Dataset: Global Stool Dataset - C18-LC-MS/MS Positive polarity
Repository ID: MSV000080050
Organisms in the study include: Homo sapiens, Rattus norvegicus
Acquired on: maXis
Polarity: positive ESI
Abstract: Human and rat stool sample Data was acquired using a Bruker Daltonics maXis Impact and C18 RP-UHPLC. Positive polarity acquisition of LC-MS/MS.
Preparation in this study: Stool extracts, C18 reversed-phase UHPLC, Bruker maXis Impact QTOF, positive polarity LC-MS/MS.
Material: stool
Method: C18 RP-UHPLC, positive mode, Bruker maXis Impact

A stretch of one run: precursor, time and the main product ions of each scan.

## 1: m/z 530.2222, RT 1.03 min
# >60%
188.070
# 25-60%
244.128, 205.096, 146.058, 110.069
# 5-25%
403.219, 403.183, 386.172, 376.704, 371.866, 371.215, 368.108, 342.179, 326.120, 291.117, 264.093, 258.126, 257.156, 257.089, 241.080, 238.012, 232.169, 220.012, 216.102, 209.149, 199.105, 188.103, 187.088, 185.012, 182.068, 166.085, 159.085, 157.092, 144.073, 127.088, 100.018

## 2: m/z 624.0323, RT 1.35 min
# >60%
622.029
# 5-25%
558.013, 540.005, 477.989, 455.986, 393.970
# <5%
624.034, 541.010, 475.993, 415.976, 413.977, 331.951, 289.944, 125.992

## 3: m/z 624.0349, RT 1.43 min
# >60%
622.029
# 5-25%
558.018, 540.003, 477.989
# <5%
624.034, 475.993, 455.989, 415.971, 413.973, 393.968, 351.959

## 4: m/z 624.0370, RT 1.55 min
# >60%
622.030
# 5-25%
540.004, 477.988
# <5%
624.030, 558.018, 541.008, 475.991, 457.984, 455.985, 415.972, 413.976, 393.969, 331.953

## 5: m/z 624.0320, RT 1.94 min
# >60%
622.030
# 5-25%
558.014, 540.007, 477.990
# <5%
624.034, 541.005, 475.993, 455.988, 415.973, 413.976, 393.968, 289.942

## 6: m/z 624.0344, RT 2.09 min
# >60%
622.029
# 5-25%
540.005, 477.988
# <5%
624.034, 558.017, 541.007, 475.991, 455.987, 415.972, 413.976, 393.969, 351.961, 331.954, 269.939

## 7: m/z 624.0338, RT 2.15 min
# >60%
622.030
# 5-25%
558.014, 540.005, 477.989, 393.967
# <5%
624.034, 541.007, 475.993, 455.985, 415.967, 413.977, 351.962, 331.954

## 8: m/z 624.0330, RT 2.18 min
# >60%
622.029
# 5-25%
558.016, 540.005, 477.990
# <5%
624.033, 541.007, 475.995, 455.985, 413.979, 393.970, 353.956, 331.951, 290.925

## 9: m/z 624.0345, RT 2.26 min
# >60%
622.029
# 5-25%
540.006, 477.988
# <5%
624.034, 558.017, 475.993, 455.982, 415.973, 413.980, 393.971, 351.960, 331.952

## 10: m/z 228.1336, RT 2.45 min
# >60%
221.085, 216.065, 215.057, 189.079, 188.070, 158.095, 143.071, 136.076, 135.065
# 25-60%
224.071, 217.072, 214.078, 214.047, 213.075, 212.072, 212.036, 202.084, 201.080, 201.041, 190.081, 187.063, 184.075, 174.055, 163.063, 157.086, 155.059, 146.059, 143.055, 130.066, 129.059, 128.049, 121.039, 106.067, 98.059

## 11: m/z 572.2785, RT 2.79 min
# >60%
156.075
# 25-60%
320.122, 255.144
# 5-25%
572.285, 537.220, 500.200, 471.335, 387.170, 376.106, 360.152, 323.197, 309.130, 294.136, 287.151, 259.102, 256.143, 255.108, 242.074, 236.056, 229.110, 229.105, 217.126, 216.123, 214.086, 204.100, 201.125, 173.090, 167.046, 155.076, 154.044, 145.064, 143.115, 136.075, 132.099, 129.099, 110.070

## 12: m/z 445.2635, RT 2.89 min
# >60%
201.122, 183.112
# 25-60%
383.185, 286.106, 235.103, 230.078, 229.116, 215.140, 189.083, 129.102, 119.081, 102.055
# 5-25%
427.205, 427.157, 375.224, 272.122, 244.129, 243.133, 219.126, 217.156, 217.077, 216.143, 214.161, 210.116, 197.125, 192.099, 184.118, 171.078, 170.117, 157.098, 156.095, 155.121, 136.074, 132.106, 129.067, 110.069

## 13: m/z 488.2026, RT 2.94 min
# >60%
471.175
# 25-60%
472.177, 426.115
# 5-25%
473.182, 471.254, 453.165, 428.129, 427.122, 425.172, 412.098, 411.093, 398.129, 383.129, 382.131, 380.108, 370.130, 367.108, 366.095, 358.128, 352.084, 343.114, 328.120, 298.073, 260.094, 258.104, 234.110, 195.081, 192.064, 180.100, 161.094, 154.049, 129.105
# <5%
393.085, 303.107, 263.115, 245.065

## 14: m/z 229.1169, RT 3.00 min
# >60%
221.089, 216.063, 214.081, 201.080, 188.070, 128.047
# 25-60%
227.090, 227.055, 218.086, 217.074, 202.087, 189.078, 187.061, 185.082, 184.093, 176.073, 175.062, 174.058, 173.047, 166.087, 165.080, 163.061, 160.078, 158.069, 150.044, 149.063, 148.136, 142.068, 140.046, 138.083, 137.083, 136.072, 135.066, 129.054, 115.054, 98.059

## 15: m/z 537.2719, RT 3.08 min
# >60%
136.074
# 25-60%
366.185, 359.174, 240.135, 227.147, 227.078, 226.123, 186.088, 182.081, 170.054, 169.061, 167.096, 167.076, 165.056, 129.104, 120.079
# 5-25%
497.290, 380.111, 341.137, 328.112, 320.170, 312.246, 286.127, 280.142, 241.133, 241.075, 232.109, 215.142, 204.105, 199.110, 198.129, 185.105, 159.083, 152.034, 127.043, 126.053

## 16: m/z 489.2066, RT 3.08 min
# >60%
471.176
# 25-60%
472.176, 203.099
# 5-25%
473.190, 454.163, 453.163, 426.118, 408.234, 398.122, 396.068, 383.148, 383.088, 382.125, 377.198, 367.101, 358.135, 340.084, 330.135, 318.128, 298.071, 263.176, 262.149, 260.117, 240.095, 231.098, 230.146, 215.140, 212.125, 191.120, 185.166, 173.129, 173.091, 154.050, 136.075, 130.052, 129.101

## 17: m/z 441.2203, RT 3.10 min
# >60%
357.182, 120.079
# 25-60%
405.202, 387.189, 358.180, 326.145, 311.169, 288.146, 272.171, 269.123, 260.151, 231.146, 230.138, 217.118, 214.092, 213.092, 212.127, 202.093, 198.090, 177.051, 171.110, 166.082, 164.105, 164.076, 136.078, 126.053, 114.057, 110.068
# 5-25%
368.184, 359.125, 310.135, 301.121, 274.141, 198.125, 181.098, 161.069

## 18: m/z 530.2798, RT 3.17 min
# >60%
371.231, 286.140, 132.067
# 25-60%
372.236, 258.146, 247.111, 229.118, 201.126, 143.118, 129.101
# 5-25%
428.144, 415.191, 399.218, 298.135, 297.174, 287.138, 249.123, 240.131, 215.135, 209.122, 204.081, 199.184, 197.128, 192.064, 187.071, 181.065, 178.059, 173.055, 172.076, 147.074, 145.056, 144.121, 139.036, 138.057, 124.119, 122.062

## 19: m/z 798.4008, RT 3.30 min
# >60%
466.226, 383.193, 355.198, 187.107
# 25-60%
595.288, 594.288, 484.239, 467.245, 456.249, 298.142
# 5-25%
795.344, 612.300, 578.265, 557.523, 551.143, 517.284, 501.265, 488.226, 485.246, 483.248, 471.156, 467.231, 463.548, 440.224, 438.226, 416.222, 416.177, 399.179, 384.191, 315.162, 297.154, 270.113, 242.111, 215.140, 186.091, 185.133

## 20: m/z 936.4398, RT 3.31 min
# >60%
347.202, 288.154, 204.086, 187.106, 159.090
# 25-60%
862.914, 446.270, 260.139, 175.119, 159.111, 138.053, 126.054
# 5-25%
863.902, 863.410, 832.418, 763.378, 719.841, 719.335, 561.264, 543.238, 486.213, 474.232, 457.220, 456.224, 446.234, 432.214, 426.218, 304.112, 289.154, 261.138, 246.153, 243.130, 205.093, 186.073, 167.083, 160.099

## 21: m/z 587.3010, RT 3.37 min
# >60%
428.246, 343.160, 143.117, 132.063
# 25-60%
456.240, 410.239, 354.198, 315.159, 286.139, 258.142, 245.151, 239.177, 211.181, 173.053, 171.111, 145.059, 136.077
# 5-25%
418.198, 325.142, 245.112, 242.118, 221.122, 215.135, 214.120, 207.113, 201.125, 200.137, 198.129, 197.098, 190.079, 184.067, 177.053, 169.137, 159.113, 158.090, 127.048

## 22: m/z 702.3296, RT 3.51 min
# >60%
571.265, 543.278, 286.139, 258.139
# 25-60%
553.260, 544.279, 526.249, 525.263, 459.190, 458.188, 440.174, 430.196, 417.204, 371.228, 345.103, 287.147, 245.152, 241.117, 240.134, 215.136, 173.057, 133.066, 132.063
# 5-25%
702.330, 507.250, 431.188, 413.178, 410.232, 360.190, 268.132, 259.143, 243.134, 197.130, 190.083, 185.063, 157.128

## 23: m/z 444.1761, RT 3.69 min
# >60%
427.149
# 25-60%
428.152, 412.126
# 5-25%
190.085
# <5%
429.152, 413.129, 409.137

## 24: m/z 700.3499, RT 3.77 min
# >60%
229.154
# 5-25%
553.269, 543.281, 472.213, 469.223, 444.204, 407.223, 400.223, 359.148, 343.161, 341.136, 325.147, 313.168, 310.179, 300.146, 286.179, 286.141, 277.156, 268.122, 256.133, 244.090, 242.156, 241.121, 231.101, 230.154, 229.115, 227.097, 216.092, 209.092, 202.130, 201.122, 199.178, 187.116, 187.066, 183.150, 136.074

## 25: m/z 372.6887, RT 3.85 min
# >60%
343.164, 156.076
# 25-60%
110.070
# 5-25%
345.215, 345.176, 344.169, 298.160, 296.171, 285.156, 284.159, 278.132, 270.136, 269.123, 239.151, 225.138, 211.121, 199.122, 197.121, 195.104, 183.149, 181.134, 180.100, 175.113, 166.082, 166.062, 165.077, 164.068, 159.091, 157.078, 136.074, 130.064, 124.076, 123.118, 123.065, 120.079, 114.977

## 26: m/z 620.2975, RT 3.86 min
# >60%
540.005
# 25-60%
558.012, 477.987, 393.969, 331.952, 243.132, 215.138
# 5-25%
541.006, 478.982, 475.993, 471.242, 457.978, 455.984, 415.970, 413.975, 411.973, 395.962, 353.955, 352.940, 351.961, 336.947, 333.943, 324.187, 311.946, 290.927, 289.942, 287.949, 269.940, 265.947, 261.088, 247.931, 245.931, 229.116, 216.137, 201.122, 120.081

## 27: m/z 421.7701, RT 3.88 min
# >60%
183.112, 120.079
# 25-60%
383.231, 356.151, 342.223, 330.180, 312.144, 253.152, 242.184, 241.130, 240.141, 235.113, 235.104, 229.149, 225.083, 223.148, 211.107, 195.111, 187.109, 181.058, 173.127, 172.107, 170.041, 169.098, 166.086, 156.078, 148.064, 147.115, 141.064, 136.075, 131.118, 110.071
# 5-25%
415.019, 302.155, 207.062, 165.102

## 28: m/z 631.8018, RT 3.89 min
# >60%
235.106
# 25-60%
236.110, 175.119, 120.081
# 5-25%
532.214, 498.333, 481.303, 388.153, 378.120, 369.175, 302.136, 286.141, 274.100, 271.175, 263.103, 233.123, 229.152, 218.095, 216.097, 213.151, 204.083, 201.118, 200.069, 187.109, 180.101, 177.055, 175.087, 173.092, 167.042, 166.086, 164.068, 159.095, 151.035, 147.090, 136.075, 118.087

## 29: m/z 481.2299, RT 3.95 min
# >60%
201.122, 166.086
# 25-60%
364.122, 347.119, 298.118, 288.197, 268.164, 253.119, 237.123, 229.123, 226.158, 215.143, 212.098, 211.099, 203.067, 193.092, 189.073, 187.104, 187.071, 184.089, 180.103, 173.130, 173.089, 167.086, 156.106, 149.060, 136.075, 129.104, 120.082, 110.071
# 5-25%
314.150, 302.164, 245.164, 151.049, 130.088, 130.068

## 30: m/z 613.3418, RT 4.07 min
# >60%
613.337
# 25-60%
201.122, 136.073, 129.102
# 5-25%
611.372, 577.282, 493.228, 462.181, 446.225, 428.238, 396.197, 392.153, 387.224, 337.167, 315.165, 313.140, 303.176, 303.048, 296.205, 286.122, 263.104, 256.098, 244.120, 242.146, 239.098, 229.153, 215.142, 199.069, 197.126, 197.099, 189.083, 185.131, 176.038, 173.130, 169.094, 169.056

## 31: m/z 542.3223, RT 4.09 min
# >60%
229.154
# 25-60%
227.102, 201.086, 173.089, 129.101
# 5-25%
507.263, 498.750, 436.747, 424.225, 392.211, 376.718, 367.707, 359.190, 353.153, 342.235, 339.173, 315.159, 299.204, 295.156, 284.138, 283.137, 243.132, 230.156, 228.128, 215.137, 201.124, 199.107, 186.122, 185.164, 183.148, 180.102, 164.106, 147.045, 136.075, 128.067, 121.062

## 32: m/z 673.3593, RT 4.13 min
# >60%
360.156, 263.136, 215.138, 203.121
# 25-60%
231.114, 201.120
# 5-25%
481.204, 459.234, 437.174, 414.195, 403.055, 379.138, 361.156, 302.136, 297.157, 285.162, 270.108, 262.085, 261.088, 254.147, 247.171, 232.118, 228.130, 219.085, 217.118, 216.142, 211.105, 188.107, 185.133, 183.114, 180.098, 157.134, 155.113, 129.102, 110.070, 102.059

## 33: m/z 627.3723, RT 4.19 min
# >60%
274.144
# 25-60%
624.032, 450.180, 244.166, 243.140, 189.052, 102.053
# 5-25%
576.276, 462.240, 451.224, 414.234, 343.156, 318.078, 317.063, 309.135, 303.166, 291.126, 287.169, 276.134, 270.174, 250.119, 245.085, 233.144, 231.146, 231.101, 213.157, 199.104, 184.108, 173.095, 171.109, 166.085, 156.078, 147.078, 136.077, 129.099, 120.083

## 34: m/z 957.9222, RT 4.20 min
# >60%
234.110, 147.075
# 25-60%
523.243, 321.138, 262.118, 136.074
# 5-25%
955.500, 686.291, 671.317, 658.275, 616.787, 526.245, 525.223, 443.223, 422.189, 410.205, 392.190, 359.166, 315.119, 314.138, 304.125, 303.129, 285.117, 282.136, 279.127, 272.130, 269.112, 247.106, 235.106, 217.080, 216.098, 203.106, 199.068, 195.116, 185.092, 130.047

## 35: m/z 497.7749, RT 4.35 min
# >60%
215.138, 177.054
# 25-60%
322.212, 314.132, 243.132, 234.112, 199.177, 195.114, 185.090, 167.117, 132.102, 102.057
# 5-25%
496.256, 443.172, 411.186, 393.173, 379.197, 301.154, 296.122, 282.146, 264.104, 248.122, 229.158, 216.143, 190.060, 187.073, 169.132, 167.075, 159.086, 157.095, 156.140, 145.029, 140.067, 129.101, 126.054, 120.082

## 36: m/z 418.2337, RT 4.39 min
# >60%
294.155, 180.101
# 5-25%
418.231, 416.263, 303.167, 301.154, 295.158, 293.151, 283.147, 257.128, 232.133, 220.131, 195.136, 193.098, 181.105, 166.087, 141.126, 136.110, 125.079, 124.075, 122.058, 120.080
# <5%
356.107, 283.065, 275.135, 255.165, 249.158, 215.114, 207.111, 204.089, 187.137, 178.096, 159.093, 146.093, 130.090, 118.063

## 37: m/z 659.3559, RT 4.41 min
# >60%
229.154
# 25-60%
333.139, 228.097, 226.153, 157.059
# 5-25%
610.354, 600.262, 560.326, 511.282, 493.786, 493.285, 427.743, 412.246, 376.220, 325.221, 315.128, 313.183, 288.118, 286.138, 268.130, 250.114, 246.109, 245.127, 244.095, 230.155, 217.084, 200.105, 183.074, 181.100, 175.072, 159.077, 158.063, 157.097, 147.075, 129.101, 120.079

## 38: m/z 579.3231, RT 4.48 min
# >60%
243.130, 215.138
# 25-60%
387.222, 369.209, 238.118, 213.157, 132.101, 120.081
# 5-25%
456.240, 428.176, 418.192, 403.243, 355.139, 344.160, 342.206, 324.185, 261.150, 256.130, 251.107, 249.123, 246.148, 235.107, 233.149, 231.118, 230.112, 201.122, 199.073, 197.082, 182.096, 173.094, 170.115, 159.073, 144.059, 136.077, 129.104, 129.067

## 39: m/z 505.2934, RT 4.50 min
# >60%
505.294
# 25-60%
446.207, 344.167, 333.135, 249.125, 230.143, 229.155, 223.148, 205.160, 201.124, 180.101, 166.090, 159.091, 157.055, 144.099, 130.084, 121.100, 120.082
# 5-25%
455.249, 367.124, 347.075, 335.154, 252.185, 235.101, 201.078, 191.082, 188.147, 187.148, 159.113, 153.052, 145.103, 137.107, 136.077, 129.104, 110.069, 107.083

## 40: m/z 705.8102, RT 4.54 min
# >60%
182.081, 136.077
# 25-60%
625.232, 479.219, 464.225, 392.189, 359.132, 356.183, 343.164, 342.167, 316.148, 297.149, 282.143, 263.135, 234.122, 201.126, 186.086, 180.105, 166.083, 165.051, 120.081, 119.045
# 5-25%
683.286, 510.284, 459.159, 378.157, 335.125, 330.129, 300.129, 262.118, 235.125, 230.110, 217.101, 215.104, 187.071, 175.083
